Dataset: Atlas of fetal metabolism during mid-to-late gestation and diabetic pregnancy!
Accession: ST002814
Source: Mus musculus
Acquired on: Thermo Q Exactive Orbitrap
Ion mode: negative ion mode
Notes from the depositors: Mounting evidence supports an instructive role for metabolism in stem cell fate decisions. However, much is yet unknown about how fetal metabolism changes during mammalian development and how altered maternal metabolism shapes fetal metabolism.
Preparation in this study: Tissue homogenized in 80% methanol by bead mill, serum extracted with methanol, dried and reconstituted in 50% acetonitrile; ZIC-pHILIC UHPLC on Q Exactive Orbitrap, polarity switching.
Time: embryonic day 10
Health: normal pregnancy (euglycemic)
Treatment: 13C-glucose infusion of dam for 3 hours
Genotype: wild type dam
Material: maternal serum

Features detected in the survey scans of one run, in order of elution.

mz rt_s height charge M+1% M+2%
367.009 633 3.4e4 - - -
94.991 633 3.2e4 - - -
216.942 633 2.6e4 - - -
586.919 633 2.3e4 - - -
107.049 633 1.6e4 - - -
151.038 633 1.6e4 - - -
127.075 633 1.3e4 - - -
118.940 637 5.2e5 - - -
130.021 637 3.5e5 - - -
176.018 637 2.7e5 - - -
308.047 637 1.6e5 - - -
131.024 637 1.4e5 - - -
258.991 637 1.3e5 1 13 -
238.890 637 1.2e5 - - -
158.933 637 9.1e4 - - -
177.021 637 6.9e4 - - -
132.028 637 6.7e4 - - -
411.030 637 5.8e4 - - -
134.914 637 4.7e4 - - -
427.994 637 4.1e4 - - -
182.928 637 4.1e4 - - -
136.951 637 3.4e4 - - -
442.015 637 2.6e4 - - -
288.986 640 1.9e5 1 29 20
85.028 640 1.6e5 - - -
313.064 640 8.9e4 - - -
174.945 640 7.6e4 - - -
394.965 640 3.9e4 - - -
86.031 640 3.6e4 - - -
172.982 640 3.3e4 - - -
182.930 640 2.8e4 - - -
137.023 640 1.3e4 - - -
191.045 644 2.3e5 - - -
310.968 644 2.2e5 1 30 16
182.987 644 1.0e5 - - -
389.059 644 3.9e4 - - -
281.267 644 3.9e4 - - -
507.155 644 3.2e4 - - -
249.143 644 2.8e4 - - -
128.070 644 2.6e4 - - -
99.043 644 1.4e4 - - -
190.991 647 5.5e5 1 10 19
191.088 647 4.7e5 - - -
191.011 647 3.4e5 - - -
87.007 647 3.3e5 - - -
191.034 647 1.6e5 - - -
191.992 647 1.5e5 - - -
192.092 647 1.4e5 - - -
190.951 647 1.2e5 - - -
191.004 647 1.0e5 - - -
193.095 647 9.3e4 - - -
147.028 647 7.5e4 - - -
267.961 647 6.5e4 - - -
216.010 647 4.7e4 - - -
505.091 647 3.7e4 - - -
194.099 647 3.5e4 - - -
184.951 647 3.2e4 - - -
191.953 647 3.0e4 - - -
284.266 647 2.8e4 - - -
192.956 647 2.8e4 - - -
192.058 647 2.3e4 - - -
374.958 647 2.0e4 - - -
117.054 647 2.0e4 - - -
603.066 647 1.9e4 - - -
180.065 647 1.5e4 - - -
236.172 647 1.5e4 - - -
152.070 647 1.4e4 - - -
407.033 650 5.5e5 - - -
213.000 650 5.5e5 - - -
294.992 650 3.3e5 1 29 20
408.037 650 3.3e5 - - -
264.951 650 2.1e5 1 11 11
409.040 650 1.5e5 1 42 -
372.969 650 1.3e5 1 35 17
427.008 650 1.2e5 - - -
421.000 650 1.1e5 - - -
619.035 650 9.7e4 - - -
503.003 650 9.5e4 - - -
88.010 650 9.3e4 - - -
217.014 650 9.2e4 1 22 -
114.017 650 9.2e4 - - -
621.041 650 9.1e4 - - -
620.037 650 9.1e4 - - -
182.971 650 8.8e4 - - -
402.105 650 7.8e4 1 43 -
293.996 650 7.5e4 - - -
428.012 650 6.1e4 - - -
101.023 650 6.1e4 - - -
228.974 650 6.0e4 - - -
422.004 650 5.9e4 - - -
504.006 650 5.9e4 - - -
524.987 650 5.5e4 - - -
423.008 650 5.1e4 - - -
429.015 650 5.1e4 - - -
169.010 650 4.2e4 - - -
505.009 650 3.9e4 - - -
330.951 650 3.9e4 - - -
526.992 650 3.8e4 - - -
623.048 650 3.5e4 - - -
89.014 650 3.5e4 - - -
95.005 650 3.4e4 - - -
408.955 650 3.4e4 - - -
525.988 650 3.4e4 - - -
312.941 650 3.4e4 - - -
616.113 650 3.3e4 - - -
130.049 650 3.1e4 - - -
371.973 650 3.1e4 - - -
182.981 650 2.8e4 - - -
250.985 650 2.7e4 - - -
338.987 650 2.3e4 - - -
450.946 650 2.2e4 - - -
500.082 650 2.2e4 - - -
288.995 650 2.0e4 - - -
619.989 650 1.9e4 - - -
526.948 650 1.9e4 - - -
170.081 650 1.6e4 - - -
118.903 650 1.5e4 - - -
190.987 654 2.1e5 - - -
310.977 654 1.9e5 1 29 19
214.003 654 1.6e5 - - -
189.123 654 1.5e5 - - -
175.023 654 1.3e5 - - -
182.990 654 1.1e5 - - -
215.007 654 1.1e5 - - -
190.983 654 5.8e4 - - -
442.982 654 2.5e4 - - -
430.018 654 2.4e4 - - -
232.987 654 2.3e4 - - -
158.125 654 2.0e4 - - -
381.201 654 2.0e4 - - -
229.977 654 1.8e4 - - -
144.065 654 1.5e4 - - -
183.101 654 1.5e4 - - -
234.982 657 1.5e5 - - -
80.964 657 4.7e4 - - -
235.986 657 4.4e4 - - -
424.088 657 3.1e4 1 40 -
250.956 657 3.1e4 - - -
236.989 657 2.8e4 - - -
211.105 657 2.6e4 - - -
157.085 657 2.5e4 - - -
448.990 657 2.1e4 - - -
182.956 661 8.3e4 - - -
332.959 661 6.5e4 1 37 22
184.951 661 3.1e4 - - -
131.081 664 2.0e5 - - -
251.040 664 6.9e4 - - -
273.022 664 2.3e4 - - -
161.092 664 1.9e4 - - -
184.968 664 1.9e4 - - -
286.933 667 1.7e4 - - -
182.943 667 1.6e4 - - -
182.987 671 9.3e4 - - -
96.007 671 3.8e4 - - -
274.975 671 3.2e4 - - -
354.941 671 1.8e4 - - -
182.935 674 1.1e5 - - -
94.991 674 6.5e4 - - -
187.119 674 3.1e4 - - -
335.046 674 2.0e4 - - -
216.918 674 1.7e4 - - -
521.981 678 2.4e4 - - -
308.056 681 7.5e4 - - -
216.927 681 7.5e4 - - -
386.032 681 3.6e4 - - -
182.976 681 2.1e4 - - -
198.916 681 2.1e4 - - -
261.006 681 1.7e4 - - -
341.046 681 1.7e4 - - -
159.112 685 2.1e5 1 8 -
279.072 685 1.1e5 - - -
182.898 685 1.0e5 - - -
199.105 685 6.8e4 - - -
243.095 685 4.6e4 - - -
301.053 685 4.3e4 - - -
265.077 685 4.0e4 - - -
305.069 685 2.7e4 - - -
120.011 685 2.3e4 - - -
333.078 685 2.1e4 - - -
254.912 685 1.9e4 - - -
276.894 685 1.7e4 - - -
371.041 685 1.6e4 - - -
399.030 685 1.5e4 - - -
240.869 688 7.0e4 - - -
238.869 688 4.7e4 - - -
237.870 688 4.7e4 - - -
234.871 688 4.0e4 - - -
162.892 688 3.7e4 - - -
239.870 688 2.9e4 - - -
159.892 688 2.8e4 - - -
160.891 688 2.8e4 - - -
242.872 688 2.8e4 - - -
236.869 688 2.8e4 - - -
184.953 688 2.7e4 - - -
156.893 688 2.2e4 - - -
164.894 688 1.8e4 - - -
161.892 688 1.5e4 - - -
408.888 688 1.4e4 - - -
174.945 692 1.3e5 - - -
129.018 692 1.2e5 - - -
